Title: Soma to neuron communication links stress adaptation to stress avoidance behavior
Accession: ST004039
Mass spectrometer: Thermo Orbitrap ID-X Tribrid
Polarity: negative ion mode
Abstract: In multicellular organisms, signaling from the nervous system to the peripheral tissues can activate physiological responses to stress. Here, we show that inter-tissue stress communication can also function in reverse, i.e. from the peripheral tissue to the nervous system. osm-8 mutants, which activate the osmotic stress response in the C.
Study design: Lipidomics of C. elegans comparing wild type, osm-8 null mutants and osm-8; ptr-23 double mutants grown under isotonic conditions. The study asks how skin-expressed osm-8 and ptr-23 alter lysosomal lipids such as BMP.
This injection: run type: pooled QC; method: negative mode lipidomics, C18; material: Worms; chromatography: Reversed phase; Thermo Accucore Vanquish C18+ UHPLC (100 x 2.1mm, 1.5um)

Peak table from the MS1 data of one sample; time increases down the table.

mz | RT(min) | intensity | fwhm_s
781.5014 | 8.40 | 1.0e5 | 8
399.2749 | 8.40 | 8.1e4 | 219
750.5071 | 8.42 | 4.6e5 | 9
970.5775 | 8.42 | 2.7e5 | 15
707.4650 | 8.42 | 2.0e5 | 9
876.5752 | 8.42 | 1.6e5 | 11
891.5500 | 8.42 | 8.5e4 | 9
270.2155 | 8.42 | 5.7e4 | 55
309.1342 | 8.42 | 4.7e4 | 30
577.2329 | 8.45 | 2.9e5 | 9
637.2538 | 8.45 | 2.0e5 | 9
385.2228 | 8.45 | 1.1e5 | 408
782.3711 | 8.45 | 8.6e4 | 9
334.1588 | 8.45 | 5.7e4 | 70
684.4602 | 8.47 | 3.0e5 | 8
874.5592 | 8.47 | 1.1e5 | 12
295.2278 | 8.47 | 7.2e4 | 227
888.6324 | 8.47 | 6.7e4 | 8
416.2368 | 8.47 | 5.6e4 | 289
280.2362 | 8.47 | 5.2e4 | 166
762.5282 | 8.50 | 4.0e5 | 11
321.1918 | 8.50 | 5.8e4 | 35
439.3790 | 8.50 | 5.6e4 | 17
313.0783 | 8.52 | 3.8e5 | 11
758.5332 | 8.52 | 1.7e5 | 11
297.0471 | 8.52 | 1.2e5 | 11
792.5175 | 8.52 | 7.9e4 | 9
888.5174 | 8.52 | 5.9e4 | 9
483.3324 | 8.52 | 5.1e4 | 17
372.1741 | 8.52 | 4.9e4 | 15
520.2842 | 8.52 | 4.7e4 | 26
795.5169 | 8.55 | 9.7e4 | 6
337.3111 | 8.55 | 7.5e4 | 9
257.2121 | 8.55 | 4.9e4 | 151
883.5315 | 8.57 | 1.0e5 | 8
770.4969 | 8.57 | 9.1e4 | 6
648.4454 | 8.60 | 1.2e5 | 6
786.5070 | 8.60 | 9.3e4 | 6
396.2178 | 8.60 | 8.9e4 | 6
758.4989 | 8.60 | 5.2e4 | 14
672.4604 | 8.63 | 1.8e5 | 9
357.2643 | 8.63 | 5.9e4 | 101
796.5128 | 8.65 | 1.4e5 | 14
778.5023 | 8.65 | 1.1e5 | 8
631.4367 | 8.65 | 7.2e4 | 6
671.4649 | 8.68 | 8.6e4 | 8
716.4865 | 8.68 | 7.0e4 | 12
465.2338 | 8.68 | 6.3e4 | 91
349.1865 | 8.68 | 6.2e4 | 198
839.4401 | 8.70 | 1.7e5 | 12
757.5017 | 8.70 | 1.0e5 | 8
507.2443 | 8.70 | 5.9e4 | 76
573.3282 | 8.70 | 5.2e4 | 12
389.1448 | 8.70 | 4.7e4 | 8
841.5686 | 8.73 | 9.7e4 | 34
533.2966 | 8.75 | 1.2e5 | 253
719.4863 | 8.75 | 9.4e4 | 15
339.2173 | 8.75 | 4.9e4 | 143
859.5328 | 8.78 | 1.1e5 | 6
479.3738 | 8.78 | 1.1e5 | 26
946.5773 | 8.78 | 9.4e4 | 11
759.4962 | 8.78 | 7.5e4 | 11
515.3222 | 8.78 | 6.7e4 | 161
573.2914 | 8.78 | 5.4e4 | 270
577.2328 | 8.80 | 3.1e5 | 12
637.2537 | 8.80 | 2.8e5 | 11
933.5655 | 8.80 | 1.4e5 | 20
367.3578 | 8.80 | 9.4e4 | 47
340.2934 | 8.80 | 6.6e4 | 321
462.2423 | 8.80 | 6.5e4 | 276
634.4449 | 8.80 | 6.2e4 | 6
453.3946 | 8.80 | 5.7e4 | 11
577.3228 | 8.80 | 5.3e4 | 43
814.5380 | 8.83 | 2.4e5 | 11
591.3385 | 8.83 | 7.7e4 | 145
395.3163 | 8.83 | 6.6e4 | 105
645.2951 | 8.83 | 6.3e4 | 14
499.2545 | 8.83 | 6.1e4 | 235
836.5435 | 8.85 | 1.9e5 | 12
399.2021 | 8.85 | 1.5e5 | 568
745.5019 | 8.85 | 7.9e4 | 12
529.3015 | 8.85 | 6.4e4 | 158
531.2444 | 8.85 | 6.3e4 | 189
323.1499 | 8.85 | 5.0e4 | 75
497.3843 | 8.85 | 4.9e4 | 9
469.3895 | 8.88 | 2.0e5 | 11
776.5215 | 8.88 | 1.2e5 | 9
716.5227 | 8.88 | 5.1e4 | 6
747.5652 | 8.90 | 3.8e5 | 9
932.5622 | 8.90 | 2.5e5 | 18
473.3845 | 8.90 | 2.0e5 | 8
822.5283 | 8.90 | 1.3e5 | 9
485.3117 | 8.90 | 5.9e4 | 122
557.2965 | 8.90 | 5.4e4 | 14
420.2318 | 8.90 | 4.9e4 | 93
469.3167 | 8.90 | 4.8e4 | 43
295.1551 | 8.90 | 4.8e4 | 29
760.5490 | 8.93 | 2.4e5 | 9
726.5071 | 8.93 | 7.2e4 | 14
439.3790 | 8.93 | 5.8e4 | 18
